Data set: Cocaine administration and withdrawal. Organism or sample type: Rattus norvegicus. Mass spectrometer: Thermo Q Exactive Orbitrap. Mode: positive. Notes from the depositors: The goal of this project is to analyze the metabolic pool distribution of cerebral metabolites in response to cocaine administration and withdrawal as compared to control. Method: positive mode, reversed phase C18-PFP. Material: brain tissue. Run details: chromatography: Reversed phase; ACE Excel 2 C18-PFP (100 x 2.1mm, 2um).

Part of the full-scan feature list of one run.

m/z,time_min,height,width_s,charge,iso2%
993.7,4.30,4.6e4,4,-,-
777.9,4.30,3.2e4,4,-,-
272.1,4.30,2.9e4,4,-,-
982.2,4.30,2.9e4,4,-,-
884.0,4.30,2.9e4,2,-,-
526.4,4.31,6.1e4,2,-,-
980.7,4.31,5.9e4,4,-,-
798.3,4.31,4.9e4,3,-,-
532.3,4.31,4.7e4,3,-,-
155.1,4.31,4.4e4,68,-,-
927.9,4.31,4.0e4,5,-,-
117.2,4.31,3.6e4,19,-,-
329.3,4.31,3.5e4,4,-,-
782.5,4.31,3.3e4,2,-,-
268.4,4.31,2.8e4,4,-,-
307.2,4.32,7.3e4,2,-,-
95.2,4.32,7.2e4,5,-,-
532.1,4.32,6.4e4,4,-,-
520.5,4.32,5.9e4,3,-,-
324.0,4.32,5.8e4,2,-,-
797.7,4.32,5.2e4,3,-,-
533.0,4.32,4.8e4,2,1,-
178.1,4.32,3.0e4,2,-,-
240.1,4.32,2.8e4,3,-,-
206.9,4.32,6.1e4,42,-,-
356.3,4.32,4.0e4,2,1,20
921.0,4.32,3.5e4,3,-,-
190.1,4.32,3.3e4,7,-,-
554.2,4.33,5.3e4,2,-,-
546.4,4.33,4.6e4,3,-,-
546.8,4.34,9.7e4,2,1,-
541.0,4.34,9.3e4,3,1,-
819.6,4.34,5.0e4,2,-,-
174.2,4.34,3.8e4,37,-,-
535.8,4.34,3.7e4,4,-,-
380.3,4.34,3.7e4,2,-,-
552.1,4.34,3.6e4,3,-,-
204.2,4.34,7.7e4,7,-,-
943.8,4.34,6.4e4,3,1,28
548.2,4.34,4.5e4,4,-,-
535.3,4.34,4.4e4,2,1,-
932.6,4.34,3.6e4,5,-,-
969.7,4.34,2.9e4,2,-,-
944.1,4.35,6.2e4,3,-,-
550.0,4.35,6.0e4,3,-,-
175.0,4.35,5.3e4,66,-,-
915.1,4.35,4.3e4,3,-,-
961.2,4.35,4.0e4,3,-,-
937.9,4.35,3.8e4,3,-,-
954.3,4.35,3.2e4,4,1,-
568.9,4.36,1.1e5,2,1,-
561.4,4.36,6.7e4,2,-,-
562.4,4.36,5.0e4,2,1,-
856.8,4.36,3.2e4,3,-,-
176.1,4.37,3.1e4,45,-,-
958.6,4.37,2.8e4,2,-,-
576.3,4.37,1.1e5,2,-,-
570.7,4.37,9.8e4,2,-,-
583.5,4.37,9.1e4,1,1,-
564.4,4.37,4.1e4,4,1,-
918.1,4.37,3.9e4,4,-,-
863.5,4.37,3.5e4,3,-,-
578.6,4.37,2.6e4,2,-,-
564.7,4.38,3.9e4,3,1,-
452.4,4.38,3.7e4,3,-,-
228.1,4.38,3.3e4,4,-,-
416.3,4.38,2.9e4,2,-,-
865.5,4.39,3.6e4,3,-,-
453.3,4.39,3.4e4,2,-,-
789.5,4.39,3.2e4,3,-,-
851.8,4.39,2.7e4,4,-,-
914.6,4.39,1.2e5,2,-,-
242.1,4.39,9.8e4,2,-,-
922.2,4.39,6.9e4,2,1,-
579.5,4.39,6.6e4,2,-,-
982.3,4.39,6.3e4,2,-,-
585.1,4.39,6.2e4,2,-,-
598.0,4.39,5.4e4,1,-,-
930.6,4.39,5.3e4,1,1,-
988.0,4.39,4.6e4,5,-,-
451.9,4.39,4.5e4,3,-,-
231.1,4.39,4.5e4,3,-,-
976.4,4.39,4.4e4,2,-,-
860.8,4.39,3.9e4,2,1,-
854.7,4.39,3.5e4,4,-,-
858.5,4.39,3.0e4,2,-,-
434.9,4.39,2.7e4,3,-,-
454.3,4.40,1.0e5,6,1,-
908.8,4.40,7.2e4,3,1,-
833.0,4.40,4.6e4,2,-,-
929.5,4.40,4.3e4,4,-,-
997.1,4.40,4.2e4,3,-,-
917.0,4.40,3.6e4,2,-,-
599.9,4.40,3.6e4,3,-,-
907.4,4.40,3.0e4,5,-,-
781.1,4.40,2.9e4,4,-,-
613.0,4.41,5.6e4,2,-,-
463.0,4.41,5.4e4,3,-,-
594.1,4.41,4.3e4,2,1,-
759.6,4.41,3.0e4,3,-,-
446.0,4.41,2.9e4,1,-,-
605.5,4.42,5.5e4,4,-,-
606.5,4.42,5.2e4,2,-,-
330.1,4.42,4.6e4,3,-,-
474.0,4.43,6.5e4,2,-,-
620.2,4.43,5.7e4,3,1,-
627.4,4.43,4.3e4,2,1,-
608.7,4.43,3.6e4,2,-,-
475.1,4.43,3.5e4,2,-,-
614.6,4.43,4.2e4,2,-,-
469.6,4.43,3.2e4,2,-,-
456.6,4.43,3.0e4,4,-,-
219.1,4.43,2.9e4,24,-,-
461.1,4.43,2.6e4,2,-,-
204.9,4.44,1.1e5,9,-,-
485.0,4.44,9.5e4,2,-,-
971.6,4.44,8.6e4,4,-,-
988.9,4.44,6.4e4,5,-,-
983.5,4.44,6.3e4,3,-,-
998.0,4.44,6.3e4,4,-,-
212.2,4.44,4.7e4,6,-,-
86.6,4.44,3.9e4,2,-,-
629.1,4.44,3.8e4,2,-,-
472.2,4.44,3.7e4,3,-,-
94.3,4.44,3.4e4,5,-,-
124.2,4.44,2.8e4,32,-,-
486.3,4.45,9.7e4,3,1,17
187.0,4.45,9.4e4,55,-,-
984.3,4.45,8.1e4,2,1,21
634.9,4.45,5.2e4,2,1,-
641.2,4.45,5.2e4,4,-,-
991.8,4.45,5.1e4,2,1,-
481.1,4.45,4.3e4,3,-,-
979.5,4.45,3.6e4,2,-,-
230.2,4.45,3.3e4,3,-,-
476.4,4.45,3.1e4,3,1,-
999.7,4.45,2.9e4,6,-,-
976.1,4.46,4.1e4,3,-,-
496.0,4.46,1.0e5,2,1,-
655.4,4.46,9.5e4,2,-,-
852.5,4.46,3.8e4,5,-,-
827.7,4.46,3.5e4,2,-,-
492.3,4.46,3.4e4,3,-,-
507.0,4.47,8.8e4,2,-,-
204.2,4.47,6.6e4,6,-,-
962.1,4.47,6.1e4,3,1,-
671.5,4.47,4.7e4,2,-,-
658.4,4.47,2.7e4,3,-,-
669.8,4.48,7.6e4,2,-,-
290.3,4.48,6.8e4,2,-,-
508.2,4.48,6.7e4,2,-,-
489.6,4.48,3.7e4,3,1,-
502.6,4.48,3.5e4,2,-,-
850.6,4.48,3.5e4,3,-,-
884.2,4.48,3.4e4,4,-,-
938.5,4.48,3.2e4,4,1,-
289.2,4.48,3.2e4,2,-,-
970.5,4.48,3.1e4,2,-,-
893.3,4.48,3.0e4,4,-,-
843.8,4.48,2.9e4,4,-,-
291.2,4.48,2.9e4,2,-,-
856.9,4.48,2.8e4,4,-,-
818.5,4.49,7.3e4,3,-,-
770.0,4.49,4.1e4,3,-,-
783.5,4.49,4.0e4,2,1,-
501.0,4.49,4.0e4,3,-,-
822.9,4.49,3.7e4,2,-,-
944.2,4.49,3.6e4,4,-,-
519.5,4.49,3.5e4,3,-,-
723.6,4.49,3.3e4,2,-,-
876.5,4.49,3.1e4,4,-,-
724.5,4.49,2.9e4,2,-,-
494.3,4.49,2.8e4,2,-,-
870.3,4.49,2.7e4,6,-,-
805.8,4.49,6.7e4,3,-,-
684.6,4.49,6.6e4,2,-,-
518.0,4.49,6.5e4,3,-,-
818.0,4.49,6.3e4,3,-,-
865.6,4.49,6.1e4,3,1,-
871.1,4.49,5.3e4,3,1,-
519.1,4.49,4.6e4,3,-,-
513.6,4.49,4.5e4,1,-,-
879.8,4.49,4.1e4,3,1,-
802.8,4.49,4.1e4,2,-,-
720.4,4.49,4.0e4,2,1,-
826.4,4.49,3.9e4,2,-,-
505.0,4.49,3.1e4,2,-,-
815.4,4.49,2.9e4,3,-,-
236.0,4.49,2.9e4,3,-,-
686.1,4.49,2.7e4,2,-,-
811.2,4.50,8.7e4,2,1,-
810.6,4.50,7.9e4,3,-,-
816.1,4.50,7.6e4,2,1,-
805.3,4.50,6.8e4,3,1,-
819.9,4.50,6.2e4,3,-,-
856.1,4.50,4.8e4,1,-,-
808.5,4.50,4.2e4,4,-,-
886.2,4.50,4.0e4,2,-,-
821.8,4.50,3.5e4,5,-,-
926.7,4.50,3.5e4,3,-,-
824.0,4.50,3.1e4,2,1,-
895.0,4.50,2.7e4,3,-,-
932.3,4.50,2.6e4,5,1,-
842.2,4.50,2.6e4,4,-,-
247.2,4.51,9.0e4,3,-,-
529.0,4.51,8.0e4,2,1,-
838.8,4.51,7.6e4,3,1,-
831.1,4.51,6.7e4,2,-,-
512.2,4.51,6.3e4,3,-,-
699.3,4.51,5.8e4,2,-,-
283.9,4.51,5.3e4,3,-,-
946.3,4.51,2.9e4,4,-,-
248.2,4.51,2.7e4,2,-,-
888.5,4.51,2.6e4,5,-,-
255.3,4.51,9.2e4,3,-,-
713.9,4.51,6.2e4,2,-,-
830.4,4.51,6.1e4,3,-,-
450.0,4.51,3.8e4,2,-,-
530.4,4.51,3.8e4,3,-,-
535.9,4.51,3.8e4,2,-,-
283.1,4.51,3.5e4,5,-,-
450.5,4.51,3.4e4,3,-,-
542.0,4.51,3.3e4,2,-,-
531.6,4.51,3.3e4,3,-,-
527.1,4.51,3.2e4,3,-,-
539.4,4.51,3.1e4,3,-,-
529.5,4.51,2.6e4,3,-,-
540.0,4.52,8.5e4,2,1,-
449.3,4.52,6.8e4,2,-,-
887.1,4.52,4.8e4,4,-,-
434.6,4.52,3.4e4,3,-,-
522.6,4.52,3.4e4,3,-,-
258.1,4.52,3.4e4,3,-,-
339.9,4.52,2.9e4,3,-,-
269.0,4.52,2.7e4,2,-,-
208.1,4.53,1.0e5,2,-,-
231.1,4.53,8.2e4,2,-,-
224.4,4.53,6.9e4,3,-,-
433.4,4.53,5.9e4,2,-,-
795.6,4.53,5.1e4,2,-,-
538.0,4.53,3.9e4,2,-,-
268.2,4.53,3.8e4,5,-,-
319.2,4.53,3.1e4,2,-,-
232.1,4.53,3.1e4,4,-,-
389.3,4.53,3.1e4,4,-,-
547.4,4.53,2.6e4,3,-,-
729.0,4.53,2.6e4,3,-,-
551.1,4.53,7.9e4,1,-,-
552.2,4.53,5.3e4,2,-,-
542.5,4.53,4.6e4,2,1,-
533.7,4.53,4.1e4,2,-,-
562.1,4.54,8.8e4,2,1,-
549.3,4.54,5.4e4,2,-,-
557.8,4.54,3.6e4,2,-,-
544.9,4.54,3.3e4,2,-,-
320.2,4.54,3.0e4,2,-,-
553.6,4.55,4.6e4,2,-,-
550.5,4.55,3.1e4,3,-,-
743.6,4.55,2.6e4,2,-,-
574.4,4.55,4.8e4,1,-,-
556.1,4.55,4.5e4,2,-,-
560.4,4.55,3.7e4,2,-,-
564.4,4.55,3.7e4,2,-,-
568.7,4.55,3.3e4,2,-,-
758.0,4.55,3.0e4,2,-,-
330.9,4.56,7.4e4,2,-,-
314.2,4.56,3.6e4,2,-,-
332.0,4.56,3.6e4,3,-,-
255.9,4.57,9.6e4,2,1,-
584.3,4.57,6.2e4,3,-,-
571.1,4.57,4.0e4,2,1,-
909.8,4.57,3.4e4,2,-,-
773.0,4.57,3.4e4,2,-,-
580.3,4.57,3.0e4,3,-,-
915.2,4.57,2.9e4,2,-,-
896.9,4.57,2.7e4,2,-,-
192.2,4.58,1.3e5,2,-,-
889.8,4.58,8.4e4,2,-,-
895.0,4.58,8.0e4,1,-,-
827.7,4.58,6.9e4,3,-,-
833.2,4.58,6.3e4,2,-,-
590.9,4.58,4.5e4,3,-,-
239.2,4.58,4.1e4,3,-,-
261.2,4.58,4.0e4,3,-,-
193.2,4.58,3.7e4,3,-,-
901.9,4.58,3.7e4,3,-,-
585.8,4.58,3.5e4,3,-,-
900.8,4.58,3.2e4,3,-,-
787.6,4.58,3.0e4,3,-,-
899.9,4.58,3.0e4,2,-,-
595.0,4.58,7.0e4,3,1,-
842.2,4.58,5.3e4,3,1,-
829.6,4.58,4.5e4,2,-,-
907.3,4.58,3.5e4,3,-,-
462.7,4.58,3.0e4,2,-,-
840.3,4.58,2.9e4,2,-,-
606.2,4.59,7.9e4,2,1,27
322.3,4.59,5.1e4,2,-,-
832.5,4.59,3.2e4,3,-,-
978.3,4.60,6.6e4,3,-,-
406.3,4.60,3.9e4,2,-,-
608.5,4.60,3.7e4,3,-,-
802.0,4.60,3.3e4,2,-,-
497.3,4.60,2.9e4,2,-,-
617.2,4.61,7.5e4,2,-,-
613.0,4.61,4.3e4,1,1,-
601.8,4.61,3.2e4,4,1,-
208.6,4.61,3.0e4,4,-,-
505.8,4.61,3.2e4,4,-,-
480.4,4.61,2.8e4,3,-,-
95.1,4.62,5.6e4,9,-,-
640.2,4.62,3.6e4,1,-,-
639.3,4.62,3.6e4,4,-,-
516.2,4.62,3.4e4,3,1,-
630.5,4.62,3.0e4,2,-,-
268.7,4.62,2.9e4,9,-,-
984.8,4.63,6.5e4,3,1,-
641.5,4.63,3.8e4,2,-,-
639.0,4.63,3.6e4,3,-,-
510.0,4.63,3.4e4,2,-,-
223.1,4.64,1.2e5,2,-,-
650.2,4.64,6.1e4,2,-,-
532.6,4.64,5.5e4,2,-,-
317.3,4.64,4.6e4,3,-,-
525.0,4.64,3.0e4,3,-,-
652.2,4.64,2.8e4,2,-,-
542.1,4.64,5.0e4,2,-,-
533.4,4.64,3.7e4,1,-,-
529.3,4.64,3.6e4,2,1,-
672.2,4.65,5.1e4,2,1,-
206.5,4.65,4.1e4,7,-,-
527.3,4.65,3.9e4,3,-,-
661.3,4.65,3.3e4,3,1,-
524.1,4.66,3.9e4,5,-,-
683.0,4.66,3.9e4,3,-,-
540.1,4.66,3.6e4,3,-,-
555.6,4.67,5.1e4,3,-,-
560.0,4.67,5.0e4,3,-,-
545.0,4.67,3.2e4,3,-,-
552.9,4.67,2.8e4,2,-,-
895.5,4.67,2.7e4,3,-,-
568.8,4.67,5.3e4,4,-,-
564.4,4.67,3.0e4,2,-,-
554.0,4.68,4.7e4,3,-,-
569.6,4.68,4.7e4,3,-,-
573.1,4.68,3.9e4,2,-,-
557.6,4.68,3.3e4,3,-,-
576.6,4.69,6.9e4,2,1,-
562.8,4.69,5.1e4,1,-,-
579.0,4.69,4.9e4,2,-,-
559.3,4.69,3.1e4,3,-,-
585.6,4.70,1.2e5,3,1,27
728.3,4.70,5.3e4,3,-,-
591.1,4.70,5.0e4,3,-,-
571.7,4.70,5.0e4,2,-,-
578.3,4.70,3.2e4,2,-,-
730.0,4.70,2.6e4,3,-,-
599.7,4.70,4.6e4,1,1,-
592.9,4.70,4.0e4,3,-,-
591.7,4.70,2.9e4,3,-,-
200.5,4.71,6.5e4,4,-,-
602.9,4.71,6.0e4,3,-,-
242.2,4.71,5.7e4,3,-,-
603.7,4.71,3.8e4,3,-,-
749.2,4.71,3.4e4,2,-,-
580.5,4.71,3.2e4,3,-,-
506.0,4.71,3.0e4,3,-,-
605.3,4.71,2.9e4,2,-,-
612.9,4.72,8.2e4,3,-,-
611.7,4.72,5.8e4,2,-,-
608.6,4.72,3.9e4,2,-,-
597.9,4.72,3.4e4,2,-,-
498.4,4.72,3.2e4,2,-,-
760.2,4.72,2.8e4,2,-,-
620.7,4.73,8.7e4,2,-,-
261.2,4.73,5.2e4,2,-,-
630.3,4.73,4.7e4,2,-,-
408.3,4.73,4.6e4,2,-,-
521.6,4.73,3.8e4,2,-,-
528.2,4.73,3.6e4,2,-,-
610.6,4.73,3.2e4,2,-,-
626.1,4.73,3.1e4,2,-,-
513.0,4.73,3.0e4,4,-,-
607.0,4.73,2.8e4,2,-,-
520.3,4.73,2.8e4,3,-,-
622.7,4.73,5.8e4,1,-,-
316.2,4.73,4.1e4,2,-,-
271.1,4.73,3.4e4,6,-,-
521.1,4.73,3.2e4,3,-,-
793.2,4.73,2.9e4,2,-,-
511.7,4.73,2.8e4,2,-,-
95.2,4.74,9.4e4,2,-,-
638.2,4.74,6.9e4,2,-,-
640.2,4.74,5.8e4,2,-,-
535.0,4.74,5.4e4,2,1,-
639.2,4.74,5.1e4,2,-,-
643.4,4.74,5.0e4,3,-,-
871.6,4.74,4.7e4,3,-,-
633.3,4.74,3.8e4,2,-,-
526.0,4.74,3.1e4,2,-,-
